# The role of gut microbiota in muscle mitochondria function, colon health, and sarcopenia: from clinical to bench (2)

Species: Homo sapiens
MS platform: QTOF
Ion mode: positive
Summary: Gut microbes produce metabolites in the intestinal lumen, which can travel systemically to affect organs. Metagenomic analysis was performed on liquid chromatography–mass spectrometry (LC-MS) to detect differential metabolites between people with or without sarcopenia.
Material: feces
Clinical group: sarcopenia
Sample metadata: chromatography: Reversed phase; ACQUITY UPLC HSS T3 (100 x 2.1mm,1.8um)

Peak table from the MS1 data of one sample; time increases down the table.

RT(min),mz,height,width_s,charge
2.06,56.966,3.6e2,26,-
2.06,200.023,3.2e2,15,-
2.06,391.206,5.7e2,7,-
2.06,235.106,3.0e2,3,-
2.07,153.979,4.0e2,54,-
2.07,183.103,2.7e2,3,-
2.08,269.186,5.0e2,3,-
2.09,319.131,6.1e2,7,-
2.09,69.995,6.1e2,42,-
2.09,326.169,5.6e2,5,-
2.09,177.948,4.9e2,90,-
2.09,348.176,4.8e2,3,-
2.09,132.958,4.2e2,32,-
2.09,234.124,3.5e2,2,-
2.10,196.097,7.6e2,7,-
2.10,253.118,7.4e2,4,-
2.10,289.939,5.0e2,71,-
2.10,331.950,4.1e2,44,-
2.10,101.008,3.4e2,9,-
2.10,251.974,3.1e2,8,-
2.10,340.141,3.1e2,2,-
2.11,204.069,6.7e2,2,-
2.11,317.181,4.6e2,5,-
2.11,276.171,4.4e2,3,-
2.11,359.265,4.3e2,6,-
2.11,136.075,3.5e2,5,-
2.11,91.055,3.2e2,3,-
2.11,226.107,2.9e2,3,-
2.11,409.146,1.0e3,4,-
2.11,312.203,9.8e2,3,-
2.11,247.129,9.5e2,4,-
2.11,345.213,6.4e2,3,-
2.11,204.123,4.2e2,3,-
2.11,330.100,3.8e2,2,-
2.11,328.152,3.5e2,3,-
2.11,86.061,2.6e2,4,-
2.12,181.085,4.0e2,7,-
2.12,177.102,3.7e2,3,-
2.12,81.017,3.7e2,16,-
2.13,140.071,8.2e2,3,-
2.13,187.087,7.4e2,13,-
2.13,252.109,4.5e2,2,-
2.13,285.158,3.6e2,3,-
2.13,290.170,3.1e2,3,-
2.13,239.142,2.8e2,6,-
2.14,395.217,8.6e2,3,-
2.14,209.129,7.5e2,4,-
2.14,53.020,6.2e2,48,-
2.14,306.119,6.0e2,2,-
2.14,293.063,5.1e2,2,-
2.14,280.128,4.8e2,4,-
2.14,125.026,4.7e2,76,-
2.14,85.029,3.5e2,3,-
2.14,327.047,3.2e2,2,-
2.15,311.073,9.0e2,3,-
2.15,102.969,8.6e2,70,-
2.15,152.071,7.1e2,4,-
2.15,271.081,6.9e2,4,-
2.15,107.049,4.3e2,3,-
2.15,91.015,4.2e2,22,-
2.15,81.033,3.9e2,27,-
2.15,203.139,3.6e2,3,-
2.15,100.944,3.6e2,12,-
2.16,181.072,9.5e2,3,-
2.16,375.186,7.2e2,3,-
2.16,225.122,6.9e2,4,-
2.16,318.166,5.5e2,6,-
2.16,170.129,5.3e2,3,-
2.16,127.039,5.1e2,8,-
2.16,111.984,4.1e2,44,-
2.16,211.095,3.5e2,8,-
2.16,294.145,5.4e2,4,-
2.16,158.937,4.6e2,34,-
2.16,332.217,4.3e2,2,-
2.16,126.022,4.1e2,22,-
2.16,215.990,3.2e2,5,-
2.17,223.107,8.3e2,3,-
2.17,236.092,5.1e2,6,-
2.17,156.978,4.0e2,50,-
2.17,142.954,2.8e2,2,-
2.18,352.222,1.2e3,5,-
2.18,348.177,5.5e2,4,-
2.18,342.202,4.0e2,2,-
2.18,224.128,3.9e2,3,-
2.18,107.967,3.2e2,8,-
2.18,457.131,3.1e2,3,-
2.18,222.112,3.1e2,3,-
2.18,144.102,2.9e2,2,-
2.18,350.207,2.9e2,4,-
2.19,238.071,7.5e2,5,-
2.19,263.139,6.2e2,3,-
2.19,331.198,5.2e2,3,-
2.19,97.065,4.1e2,6,-
2.20,141.091,5.0e2,5,-
2.21,304.186,7.5e2,4,-
2.21,293.185,4.3e2,2,-
2.21,225.074,1.1e3,3,-
2.21,293.160,5.6e2,8,-
2.21,251.137,5.3e2,19,-
2.21,103.040,4.0e2,2,-
2.22,194.038,7.7e2,5,-
2.22,83.050,4.5e2,3,-
2.22,148.112,4.2e2,2,-
2.22,126.999,3.1e2,10,-
2.22,141.006,2.8e2,13,-
2.23,255.134,1.3e3,5,-
2.23,116.071,1.1e3,14,-
2.23,322.202,8.7e2,3,-
2.23,175.123,6.1e2,2,-
2.23,195.112,6.1e2,3,-
2.23,276.132,5.4e2,2,-
2.23,302.207,4.5e2,4,-
2.23,113.060,3.8e2,5,-
2.24,409.146,1.6e3,3,1
2.24,188.067,4.1e2,2,-
2.24,274.175,4.0e2,5,-
2.24,338.967,3.2e2,8,-
2.25,288.192,4.8e2,4,-
2.25,283.165,3.4e2,2,-
2.25,213.120,3.1e2,7,-
2.25,96.962,3.0e2,13,-
2.25,126.091,1.6e3,3,-
2.25,114.092,1.2e3,4,-
2.25,207.111,1.2e3,3,-
2.25,143.118,3.7e2,2,-
2.25,98.060,3.6e2,2,-
2.25,142.954,3.0e2,8,-
2.26,282.120,1.6e3,3,1
2.26,261.181,1.2e3,3,-
2.26,86.061,2.4e2,5,-
2.28,128.107,1.5e3,4,-
2.28,248.140,6.0e2,4,-
2.28,159.993,4.7e2,85,-
2.28,181.086,4.2e2,13,-
2.28,240.133,3.7e2,2,-
2.28,263.140,3.2e2,2,-
2.29,190.988,2.5e2,5,-
2.29,390.652,2.4e2,3,-
2.30,308.233,7.6e2,2,-
2.30,272.233,7.5e2,3,-
2.30,142.087,4.7e2,2,-
2.30,332.181,4.1e2,8,-
2.30,171.981,3.0e2,6,-
2.30,253.128,5.7e2,2,-
2.30,362.192,5.0e2,4,-
2.30,182.081,4.8e2,5,-
2.30,304.130,4.6e2,5,-
2.31,192.066,4.6e2,3,-
2.31,200.023,3.4e2,13,-
2.32,244.202,6.0e2,3,-
2.32,136.923,4.0e2,23,-
2.32,318.166,3.8e2,3,-
2.32,352.213,3.7e2,3,-
2.32,410.185,3.0e2,2,-
2.32,311.160,2.8e2,3,-
2.33,531.317,2.8e2,3,-
2.34,488.238,3.3e2,5,-
2.35,255.134,1.4e3,3,-
2.35,203.140,6.4e2,3,-
2.35,368.167,5.8e2,2,-
2.35,220.132,5.0e2,3,-
2.35,323.161,3.0e2,7,-
2.35,314.160,3.0e2,2,-
2.35,280.115,2.8e2,4,-
2.35,191.089,1.1e3,3,-
2.35,218.138,7.8e2,3,-
2.35,295.166,6.4e2,4,-
2.35,164.122,5.4e2,2,-
2.35,390.186,4.7e2,7,-
2.35,298.147,4.5e2,2,-
2.35,197.079,4.2e2,43,-
2.35,251.175,4.2e2,3,-
2.36,267.131,1.1e3,5,-
2.36,490.254,7.0e2,7,-
2.36,295.128,6.9e2,4,-
2.36,151.092,3.8e2,2,-
2.36,232.111,3.5e2,3,-
2.36,230.042,2.9e2,2,-
2.37,146.060,1.6e3,4,-
2.37,236.128,6.6e2,4,-
2.37,227.139,3.8e2,4,-
2.37,217.039,3.0e2,2,-
2.38,159.091,7.8e2,4,-
2.38,132.081,7.0e2,3,-
2.38,425.192,6.5e2,5,-
2.38,130.065,6.4e2,4,-
2.38,56.966,3.5e2,16,-
2.39,144.081,6.8e2,3,-
2.39,89.060,6.6e2,2,-
2.39,133.086,6.1e2,2,-
2.40,127.075,5.3e2,48,-
2.40,332.180,4.5e2,3,-
2.40,293.160,3.8e2,2,-
2.40,359.183,3.6e2,3,-
2.40,146.117,1.5e3,4,-
2.40,234.116,6.7e2,4,-
2.40,253.153,5.0e2,4,-
2.40,126.022,3.8e2,20,-
2.40,208.155,3.7e2,5,-
2.40,254.139,3.1e2,2,-
2.41,225.122,6.1e2,2,-
2.42,233.149,4.1e2,3,-
2.42,141.007,3.7e2,5,-
2.42,152.071,2.8e2,4,-
2.43,119.073,6.6e2,2,-
2.43,296.207,5.9e2,3,-
2.43,191.023,4.6e2,46,-
2.43,298.014,4.0e2,2,-
2.44,118.066,6.5e2,5,-
2.44,299.111,4.8e2,2,-
2.44,470.227,4.7e2,7,-
2.45,279.207,1.5e3,3,-
2.45,213.043,5.5e2,3,-
2.45,244.202,4.3e2,3,-
2.45,132.958,3.4e2,8,-
2.45,251.089,1.1e3,4,-
2.45,271.081,1.0e3,2,-
2.45,137.060,5.3e2,8,-
2.45,86.061,3.1e2,3,-
2.46,293.063,6.2e2,3,-
2.46,187.087,5.2e2,6,-
2.46,201.076,4.1e2,2,-
2.46,367.111,3.9e2,2,-
2.47,345.130,1.6e3,3,-
2.47,452.159,6.3e2,3,-
2.47,144.048,5.9e2,3,-
2.47,231.119,5.0e2,5,-
2.47,343.193,3.1e2,3,-
2.48,366.238,9.8e2,5,-
2.48,261.074,6.9e2,4,-
2.48,232.097,5.3e2,2,-
2.48,227.149,5.0e2,3,-
2.48,155.070,3.7e2,11,-
2.48,74.932,3.0e2,7,-
2.49,205.087,4.7e2,2,-
2.49,314.168,3.7e2,2,-
2.49,107.049,3.3e2,11,-
2.50,234.123,1.1e3,4,-
2.50,139.123,6.1e2,4,-
2.50,240.123,5.8e2,2,-
2.50,170.154,5.4e2,3,-
2.50,336.229,3.4e2,2,-
2.50,466.160,7.1e2,3,-
2.50,316.176,4.9e2,4,-
2.50,241.106,4.5e2,7,-
2.50,160.078,3.5e2,2,-
2.50,336.154,3.2e2,2,-
2.50,142.954,3.1e2,5,-
2.50,115.955,3.1e2,8,-
2.51,296.163,4.0e2,4,-
2.52,178.133,1.2e3,5,-
2.52,303.171,4.8e2,3,-
2.52,136.923,4.1e2,12,-
2.52,217.155,3.7e2,2,-
2.52,123.081,3.2e2,5,-
2.52,85.029,2.3e2,4,-
2.53,258.217,7.1e2,4,-
2.53,196.095,5.3e2,3,-
2.53,227.175,3.1e2,3,-
2.54,286.143,7.0e2,4,-
2.54,239.089,4.1e2,15,-
2.54,95.086,3.5e2,7,-
2.54,111.044,3.2e2,10,-
2.54,339.191,3.1e2,3,-
2.55,295.165,1.2e3,3,-
2.55,211.095,8.6e2,29,-
2.55,122.965,6.6e2,61,-
2.55,262.984,6.3e2,6,-
2.55,165.090,3.8e2,10,-
2.55,155.107,3.6e2,6,-
2.55,91.015,3.2e2,15,-
2.55,264.160,1.7e3,3,-
2.55,251.175,1.4e3,3,-
2.55,265.156,1.4e3,4,1
2.55,169.061,6.5e2,3,-
2.55,201.087,5.9e2,2,-
2.55,97.065,4.3e2,26,-
2.55,94.041,3.7e2,49,-
2.55,225.112,3.3e2,5,-
2.55,132.102,2.7e2,3,-
2.56,139.075,4.5e2,48,-
2.56,181.086,4.5e2,22,-
2.57,253.105,7.8e2,26,-
2.57,193.084,6.1e2,53,-
2.57,229.155,4.2e2,6,-
2.57,295.115,3.3e2,3,-
2.58,142.976,1.2e3,92,-
2.58,199.095,5.0e2,43,-
2.58,272.937,4.2e2,62,-
2.58,223.095,3.6e2,8,-
2.58,93.070,2.7e2,9,-
2.58,133.032,2.5e2,4,-
2.59,156.102,1.3e3,3,-
2.59,386.228,4.6e2,2,-
2.59,299.175,4.6e2,2,-
2.59,241.106,3.1e2,5,-
2.60,281.148,1.5e3,3,-
2.60,326.037,9.3e2,3,-
2.60,316.223,4.4e2,3,-
2.60,216.102,3.9e2,7,-
2.60,116.070,3.2e2,12,-
2.61,91.055,1.5e3,4,-
2.61,314.180,1.1e3,3,-
2.61,267.168,5.6e2,4,-
2.61,228.133,5.0e2,2,-
2.62,297.154,5.6e2,2,-
2.62,139.039,4.5e2,2,-
2.62,252.134,4.3e2,5,-
2.62,286.176,3.0e2,4,-
2.62,107.967,2.7e2,10,-
2.63,214.053,5.7e2,2,-
2.63,230.096,5.3e2,4,-
2.63,171.101,4.8e2,22,-
2.63,225.121,4.6e2,2,-
2.63,253.068,3.9e2,2,-
2.63,333.192,3.8e2,3,-
2.63,172.097,3.5e2,3,-
2.64,231.056,4.6e2,2,-
2.64,165.131,2.9e2,7,-
2.65,377.207,1.4e3,6,1
2.65,265.069,4.2e2,2,-
2.65,336.228,8.4e2,5,-
2.65,172.988,4.8e2,11,-
2.65,382.245,3.4e2,3,-
2.65,338.967,3.1e2,12,-
2.66,262.981,4.1e2,10,-
2.67,89.060,5.2e2,2,-
2.67,252.159,4.5e2,3,-
2.67,126.999,3.0e2,16,-
2.68,239.128,3.1e2,4,-
2.68,74.932,2.6e2,5,-
2.69,180.978,1.5e3,91,-
2.69,209.079,5.1e2,30,-
2.70,153.091,1.2e3,28,-
2.70,151.075,8.0e2,28,-
2.70,316.175,5.0e2,3,-
2.70,136.075,4.4e2,4,-
2.70,373.281,4.2e2,2,-
2.70,265.105,3.1e2,12,-
2.70,195.101,8.2e2,24,-
2.70,213.112,7.4e2,51,-
2.70,155.107,4.3e2,9,-
2.71,145.134,1.5e3,4,-
2.71,222.171,1.0e3,4,-
2.71,159.149,8.6e2,3,-
2.71,68.995,8.6e2,49,-
2.71,104.993,6.2e2,100,-
2.71,128.107,5.4e2,4,-
2.71,255.121,4.9e2,49,-
2.71,85.065,2.9e2,7,-
2.71,93.070,2.7e2,2,-
2.72,215.082,1.0e3,4,-
2.72,359.228,6.4e2,3,-
2.72,109.065,4.8e2,27,-
2.72,339.264,3.2e2,6,-
2.72,395.217,2.8e2,2,-
2.73,237.111,5.4e2,48,-
2.73,323.159,3.7e2,6,-
2.73,235.095,2.9e2,7,-
2.73,166.087,2.4e2,5,-
2.74,111.044,3.9e2,7,-
2.74,170.129,3.0e2,2,-
2.75,197.118,7.4e2,49,-
2.75,264.135,6.7e2,3,-
2.75,377.181,4.7e2,3,-
2.75,260.103,4.4e2,2,-
2.75,95.085,4.1e2,12,-
2.75,143.020,2.8e2,4,-
2.75,288.191,6.2e2,5,-
2.75,152.034,5.0e2,2,-
2.75,123.081,3.1e2,6,-
2.76,180.066,1.4e3,3,-
2.76,265.155,1.3e3,4,-
2.76,120.081,1.1e3,4,-
2.76,180.102,7.4e2,3,-
2.76,351.177,6.3e2,5,-
2.76,152.071,5.2e2,2,-
2.76,240.007,5.1e2,2,-
2.76,113.060,4.6e2,28,-
2.76,188.072,3.4e2,2,-
2.76,220.059,2.6e2,2,-
2.77,259.042,9.1e2,4,-
2.77,210.113,7.4e2,2,-
2.77,267.168,5.5e2,3,-
2.77,218.016,5.4e2,3,-
2.77,300.069,5.0e2,4,-
2.77,315.135,4.7e2,3,-
2.77,300.019,4.2e2,2,-
2.77,321.155,3.0e2,2,-
2.77,295.117,2.9e2,3,-
2.78,259.165,1.4e3,2,-
2.78,169.086,8.8e2,28,-
2.78,302.207,8.2e2,8,-
2.78,174.149,7.6e2,3,-
2.78,367.150,6.6e2,2,-
2.78,165.091,4.6e2,12,-
2.78,211.133,3.0e2,3,-
2.79,239.127,3.7e2,4,-
2.79,132.102,3.2e2,5,-
2.79,115.054,5.6e2,2,-
